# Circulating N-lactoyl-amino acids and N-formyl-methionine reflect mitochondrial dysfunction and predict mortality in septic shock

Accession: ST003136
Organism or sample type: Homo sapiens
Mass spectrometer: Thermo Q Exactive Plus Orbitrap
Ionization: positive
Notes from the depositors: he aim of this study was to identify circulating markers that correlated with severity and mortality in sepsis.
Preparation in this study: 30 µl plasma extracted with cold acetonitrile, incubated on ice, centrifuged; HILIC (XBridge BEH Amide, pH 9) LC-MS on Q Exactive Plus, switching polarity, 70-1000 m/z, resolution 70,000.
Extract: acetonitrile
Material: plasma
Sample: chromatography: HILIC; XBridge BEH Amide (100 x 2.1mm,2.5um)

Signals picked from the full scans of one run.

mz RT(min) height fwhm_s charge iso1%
144.102 1.91 1.0e5 9 - -
92.037 1.91 9.9e4 35 - -
267.052 1.93 4.2e5 12 - -
137.071 1.93 3.9e5 34 - -
398.183 1.93 3.5e5 8 - -
316.114 1.93 2.1e5 13 - -
581.239 1.93 1.8e5 20 - -
132.044 1.93 1.8e5 14 - -
378.086 1.93 1.2e5 8 - -
87.398 1.93 8.3e4 14 - -
344.228 1.95 1.1e6 14 - -
310.120 1.95 5.0e5 16 - -
239.149 1.95 4.0e5 13 - -
157.097 1.95 3.3e5 12 - -
173.071 1.95 2.6e5 27 - -
901.804 1.95 1.9e5 33 - -
915.811 1.95 1.3e5 33 - -
125.004 1.95 1.1e5 14 - -
84.284 1.95 1.1e5 13 - -
162.058 1.95 1.0e5 9 - -
188.128 1.95 9.9e4 10 - -
357.128 1.95 8.6e4 7 - -
397.122 1.95 7.9e4 8 - -
388.254 1.97 1.0e6 15 1 17
432.280 1.97 6.3e5 15 - -
225.069 1.97 2.4e5 10 - -
327.201 1.97 1.7e5 13 - -
130.065 1.97 1.6e5 20 - -
298.097 1.97 1.5e5 15 - -
200.103 1.97 1.5e5 14 - -
157.076 1.97 1.3e5 15 - -
146.980 1.97 8.9e4 13 - -
313.029 1.99 1.1e6 14 1 19
300.202 1.99 6.4e5 14 - -
195.123 1.99 4.6e5 12 - -
898.785 1.99 2.6e5 30 - -
283.175 1.99 2.5e5 13 - -
158.060 1.99 2.4e5 13 - -
144.982 1.99 2.0e5 13 - -
256.175 1.99 1.6e5 13 - -
158.084 1.99 1.3e5 10 - -
356.279 1.99 1.1e5 26 - -
129.969 1.99 9.9e4 13 - -
361.119 1.99 8.8e4 21 - -
725.556 1.99 7.5e4 10 - -
477.310 1.99 6.9e4 14 - -
143.082 2.01 9.5e5 10 - -
167.080 2.01 4.4e5 7 - -
302.215 2.01 2.1e5 24 - -
345.231 2.01 1.9e5 14 - -
172.097 2.01 1.2e5 13 - -
144.121 2.01 1.1e5 10 - -
582.246 2.01 1.1e5 20 - -
449.153 2.01 9.9e4 7 - -
338.082 2.01 9.9e4 6 - -
846.754 2.01 9.8e4 23 - -
265.129 2.01 9.7e4 12 - -
346.117 2.01 8.8e4 17 - -
167.098 2.01 7.9e4 8 - -
795.609 2.01 7.5e4 7 - -
223.084 2.03 2.9e5 10 - -
167.095 2.03 1.6e5 14 - -
96.044 2.03 1.3e5 24 - -
263.114 2.03 1.2e5 14 - -
458.326 2.03 9.7e4 22 - -
98.984 2.03 8.1e4 20 - -
924.799 2.03 7.8e4 15 - -
342.110 2.03 7.0e4 22 - -
207.110 2.05 1.6e6 13 1 10
173.129 2.05 9.7e5 14 1 8
258.066 2.05 7.5e5 13 1 10
230.186 2.05 5.9e5 10 1 14
186.126 2.05 5.0e5 12 - -
311.104 2.05 4.2e5 16 - -
902.816 2.05 3.4e5 26 1 57
223.054 2.05 1.9e5 15 - -
151.097 2.05 1.9e5 10 - -
651.223 2.05 1.3e5 12 1 40
313.158 2.05 1.1e5 13 - -
916.815 2.05 9.9e4 30 - -
264.098 2.05 9.4e4 24 - -
119.090 2.05 9.4e4 20 - -
244.052 2.05 8.9e4 20 - -
673.528 2.05 8.6e4 5 - -
338.135 2.05 8.6e4 9 - -
570.355 2.05 7.4e4 10 - -
143.118 2.07 9.8e5 13 - -
874.785 2.07 7.4e5 35 1 62
299.139 2.07 5.3e5 15 1 20
258.218 2.07 4.6e5 12 - -
900.800 2.07 3.4e5 31 - -
877.804 2.07 3.3e5 28 1 47
476.306 2.07 3.0e5 16 - -
322.119 2.07 2.6e5 16 - -
176.103 2.07 2.2e5 17 - -
848.770 2.07 2.2e5 38 1 57
199.108 2.07 2.1e5 12 - -
244.191 2.07 2.1e5 17 - -
100.112 2.07 1.8e5 73 - -
165.066 2.07 1.6e5 10 - -
126.066 2.07 1.4e5 14 - -
277.143 2.07 1.0e5 17 - -
345.283 2.07 1.0e5 21 - -
196.144 2.07 9.5e4 21 - -
181.058 2.07 9.4e4 15 - -
79.021 2.07 9.3e4 5 - -
224.038 2.07 8.5e4 14 - -
926.815 2.07 8.3e4 21 - -
384.195 2.07 7.8e4 16 - -
169.077 2.07 7.7e4 14 - -
496.302 2.07 7.1e4 6 - -
759.634 2.07 7.1e4 13 - -
416.316 2.07 7.0e4 12 - -
324.135 2.09 7.3e5 14 1 20
311.128 2.09 2.3e5 28 - -
337.164 2.09 1.4e5 21 - -
904.590 2.09 9.4e4 10 1 77
382.188 2.09 9.3e4 22 - -
103.050 2.09 7.8e4 7 - -
115.088 2.09 7.2e4 6 - -
194.066 2.10 1.0e6 21 1 8
142.080 2.10 5.0e5 7 - -
226.180 2.10 1.8e5 19 - -
917.825 2.10 8.6e4 33 - -
159.113 2.10 7.8e4 8 - -
191.081 2.10 7.6e4 24 - -
155.081 2.12 9.2e5 10 1 8
261.065 2.12 8.5e5 30 1 10
104.071 2.12 5.2e5 6 - -
72.081 2.12 3.7e5 49 - -
70.065 2.12 3.5e5 6 - -
179.143 2.12 2.7e5 21 - -
308.124 2.12 2.4e5 9 - -
498.218 2.12 1.3e5 28 - -
101.035 2.12 1.1e5 13 - -
210.087 2.12 1.0e5 13 - -
319.139 2.12 7.6e4 14 - -
225.064 2.14 1.5e6 14 1 9
188.105 2.14 6.5e5 13 - -
876.800 2.14 5.9e5 33 - -
339.137 2.14 4.0e5 20 1 15
152.071 2.14 3.3e5 15 - -
132.102 2.14 2.8e5 22 - -
213.091 2.14 1.9e5 33 - -
166.086 2.14 1.8e5 22 - -
376.142 2.14 1.7e5 20 - -
850.784 2.14 1.7e5 27 1 46
300.090 2.14 1.6e5 20 - -
401.236 2.14 1.6e5 15 - -
104.107 2.14 1.3e5 27 - -
117.066 2.14 1.2e5 17 - -
81.070 2.14 1.2e5 12 - -
341.252 2.14 9.5e4 28 - -
228.134 2.14 9.0e4 14 - -
442.352 2.14 8.1e4 15 - -
397.190 2.14 8.1e4 19 - -
250.093 2.14 7.4e4 8 - -
116.985 2.14 7.0e4 6 - -
395.190 2.16 2.0e5 10 - -
171.078 2.16 1.8e5 12 - -
204.134 2.16 1.6e5 14 - -
245.161 2.16 1.3e5 13 - -
284.160 2.16 6.9e4 9 - -
96.081 2.18 3.6e5 15 - -
153.058 2.18 3.4e5 14 - -
226.082 2.18 2.2e5 14 - -
156.077 2.18 1.6e5 20 - -
95.049 2.18 1.3e5 17 - -
170.091 2.18 1.3e5 9 - -
187.122 2.18 1.0e5 7 - -
905.835 2.18 8.9e4 24 - -
142.091 2.20 4.9e5 12 - -
170.087 2.20 2.1e5 6 - -
217.097 2.20 1.5e5 22 - -
149.063 2.20 1.1e5 8 - -
142.067 2.20 9.3e4 8 - -
194.104 2.22 5.3e5 12 - -
99.044 2.22 2.3e5 12 - -
164.074 2.22 1.8e5 13 - -
75.055 2.22 1.5e5 27 - -
194.092 2.22 9.1e4 7 - -
317.138 2.22 8.9e4 21 - -
305.153 2.24 1.1e6 20 1 14
211.108 2.24 1.1e6 10 1 8
130.086 2.24 7.8e5 5 - -
153.059 2.24 7.4e5 7 - -
220.060 2.24 7.2e5 17 1 14
400.233 2.24 7.0e5 16 - -
167.074 2.24 6.9e5 10 - -
113.035 2.24 2.9e5 21 - -
135.080 2.24 2.4e5 26 - -
117.074 2.24 2.4e5 12 - -
274.119 2.24 2.3e5 16 - -
107.049 2.24 2.2e5 22 - -
568.339 2.24 1.8e5 28 - -
174.058 2.24 1.8e5 19 - -
118.065 2.24 1.3e5 21 - -
585.239 2.24 1.3e5 14 - -
269.059 2.24 1.2e5 18 - -
337.142 2.24 1.1e5 29 - -
